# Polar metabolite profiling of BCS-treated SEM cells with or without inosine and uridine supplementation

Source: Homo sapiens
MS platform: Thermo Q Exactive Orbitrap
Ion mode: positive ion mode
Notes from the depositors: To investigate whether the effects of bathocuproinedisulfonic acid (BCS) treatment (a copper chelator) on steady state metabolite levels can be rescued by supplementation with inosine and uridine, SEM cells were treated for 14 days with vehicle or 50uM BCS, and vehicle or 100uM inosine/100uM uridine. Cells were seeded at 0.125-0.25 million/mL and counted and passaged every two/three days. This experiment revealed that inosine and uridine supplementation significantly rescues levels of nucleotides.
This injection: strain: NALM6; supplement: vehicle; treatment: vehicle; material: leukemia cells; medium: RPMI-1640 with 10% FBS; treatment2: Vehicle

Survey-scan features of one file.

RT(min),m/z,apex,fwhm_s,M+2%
7.61,432.143,1.6e6,11,-
7.61,307.065,1.5e6,18,-
7.63,120.065,2.0e7,5,-
7.63,125.076,7.3e6,16,-
7.63,715.063,5.9e6,16,60
7.63,338.341,3.9e6,17,-
7.63,446.053,2.9e6,15,-
7.63,336.053,2.2e6,14,-
7.63,132.116,2.1e6,14,-
7.63,232.043,1.9e6,21,-
7.63,258.221,1.9e6,15,-
7.63,74.060,1.8e6,16,-
7.63,501.053,1.7e6,13,-
7.63,179.040,1.5e6,14,-
7.63,132.034,1.5e6,5,-
7.63,391.052,1.4e6,15,-
7.63,209.077,1.3e6,18,-
7.63,257.996,1.3e6,7,-
7.63,107.065,1.2e6,15,-
7.63,132.107,1.2e6,13,-
7.63,190.035,1.1e6,18,-
7.63,261.060,1.1e6,14,-
7.65,133.069,1.2e7,6,-
7.65,174.040,9.8e6,16,-
7.65,338.049,4.1e6,15,-
7.65,709.071,3.5e6,15,-
7.65,444.056,2.7e6,15,-
7.65,210.061,2.4e6,14,-
7.65,342.044,1.6e6,14,-
7.65,203.066,1.4e6,10,-
7.65,132.083,1.4e6,20,-
7.65,258.128,1.4e6,21,-
7.65,189.037,1.4e6,9,-
7.65,393.049,1.2e6,11,-
7.65,285.046,1.1e6,16,-
7.65,146.045,9.7e5,10,-
7.65,393.102,9.5e5,14,-
7.65,287.043,9.2e5,16,-
7.65,414.123,8.6e5,15,-
7.67,212.095,1.7e7,26,5
